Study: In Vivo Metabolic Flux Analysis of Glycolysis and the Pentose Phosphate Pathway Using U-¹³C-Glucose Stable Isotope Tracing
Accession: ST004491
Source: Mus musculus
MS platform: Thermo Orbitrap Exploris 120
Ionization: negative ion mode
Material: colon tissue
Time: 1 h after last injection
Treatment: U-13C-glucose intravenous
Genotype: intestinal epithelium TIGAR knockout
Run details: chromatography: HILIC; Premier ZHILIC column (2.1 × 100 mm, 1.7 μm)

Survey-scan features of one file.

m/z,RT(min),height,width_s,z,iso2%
489.2775,0.33,3.7e6,2,1,-
223.0284,0.33,2.7e6,3,-,-
473.2825,0.34,7.9e7,2,1,5
465.3044,0.34,1.9e7,1,1,5
417.3222,0.34,8.7e6,2,1,-
463.2888,0.34,4.7e6,1,1,-
848.5341,0.34,2.9e6,1,1,-
965.4272,0.34,2.1e6,1,-,-
485.2825,0.34,1.3e8,2,1,5
374.2448,0.34,4.9e7,2,1,2
865.5022,0.34,3.4e7,3,1,28
841.5023,0.34,1.1e7,2,1,-
817.5026,0.34,1.1e7,2,1,-
843.5181,0.34,9.7e6,2,1,23
860.5347,0.34,7.6e6,2,1,15
437.2908,0.34,7.4e6,1,1,-
389.2909,0.34,7.3e6,2,1,-
820.5219,0.34,3.5e6,2,-,-
439.3064,0.34,2.6e6,1,1,-
434.2660,0.34,2.5e6,2,1,-
205.1597,0.34,2.9e6,2,1,-
221.1547,0.34,2.4e6,2,1,-
357.2798,0.35,1.1e7,2,1,-
309.2799,0.35,1.1e7,2,1,-
359.2955,0.35,7.1e6,2,1,-
335.2956,0.35,3.0e6,2,1,-
864.5756,0.35,2.6e6,4,1,-
337.3113,0.35,2.4e6,2,1,-
819.5187,0.35,7.1e6,3,-,-
355.2642,0.35,6.4e6,2,1,-
793.5029,0.35,3.8e6,2,-,-
866.5914,0.35,3.1e6,5,1,-
868.6068,0.35,3.1e6,3,1,-
795.5184,0.35,3.0e6,2,1,-
769.5025,0.35,2.1e6,2,1,-
331.2643,0.36,1.2e8,3,1,3
333.2799,0.36,1.2e7,2,1,-
840.5761,0.36,9.4e6,4,1,-
656.5006,0.36,2.9e6,1,1,-
295.2642,0.36,2.6e6,3,-,-
821.5330,0.36,2.3e6,2,1,-
680.5008,0.36,2.2e6,2,1,-
329.2486,0.36,7.3e7,3,1,2
283.2642,0.36,5.8e7,4,1,5
307.2642,0.36,4.6e7,3,1,-
747.5178,0.36,1.1e7,2,1,25
842.5913,0.36,4.4e6,4,1,-
838.5599,0.36,2.1e6,5,1,-
305.2486,0.37,3.8e8,4,1,2
722.5130,0.37,4.9e6,3,1,-
746.5131,0.37,4.0e6,3,-,-
745.5021,0.37,2.5e6,2,-,-
293.2485,0.37,2.3e6,3,-,-
229.1962,0.37,2.1e6,3,-,-
816.5763,0.37,4.5e6,6,-,-
269.2487,0.37,2.6e6,4,-,-
791.5633,0.37,2.3e6,5,-,-
281.2486,0.38,5.0e8,4,1,5
303.2330,0.38,3.4e8,4,1,3
327.2330,0.38,2.7e8,4,1,3
259.2431,0.38,4.4e6,4,-,-
202.0788,0.38,1.7e7,5,1,-
203.0866,0.38,1.1e7,4,-,-
335.1106,0.38,2.8e6,2,-,-
433.2723,0.38,2.3e6,3,-,-
279.2330,0.38,2.6e8,4,1,2
255.2330,0.38,1.6e8,4,1,2
407.2568,0.38,1.4e7,3,1,-
301.2174,0.38,9.4e6,4,1,24
435.2880,0.38,7.5e6,3,1,-
201.0710,0.38,3.3e6,5,-,-
790.5604,0.38,3.2e6,5,-,-
390.2684,0.38,2.6e6,2,-,-
814.5604,0.38,2.4e6,5,1,-
321.2435,0.38,2.2e6,4,-,-
817.5794,0.38,2.2e6,6,-,-
277.2173,0.39,2.6e7,3,1,-
267.2330,0.39,7.0e6,4,-,-
437.3037,0.39,3.9e6,2,1,-
299.2592,0.39,3.4e6,4,-,-
818.5917,0.39,2.5e6,4,1,-
253.2173,0.40,9.9e7,3,1,2
241.2173,0.40,9.8e6,3,1,-
362.2369,0.40,2.3e6,4,1,-
225.1860,0.41,4.1e6,3,-,-
251.2017,0.41,3.9e6,3,1,-
227.2017,0.41,2.9e7,3,1,-
409.2724,0.41,1.2e7,4,1,-
271.2279,0.41,6.0e6,5,1,-
319.2279,0.41,4.2e6,3,-,-
297.2435,0.42,2.6e6,4,-,-
171.1390,0.42,3.6e6,2,-,-
223.1704,0.43,2.7e6,2,1,-
199.1703,0.43,3.0e6,2,1,-
295.2279,0.43,2.7e6,4,-,-
269.2122,0.43,2.2e6,3,-,-
528.2732,0.45,4.3e6,5,-,-
885.5498,0.45,4.1e6,5,-,-
279.1966,0.45,2.8e6,4,-,-
455.3167,0.45,2.6e6,4,1,-
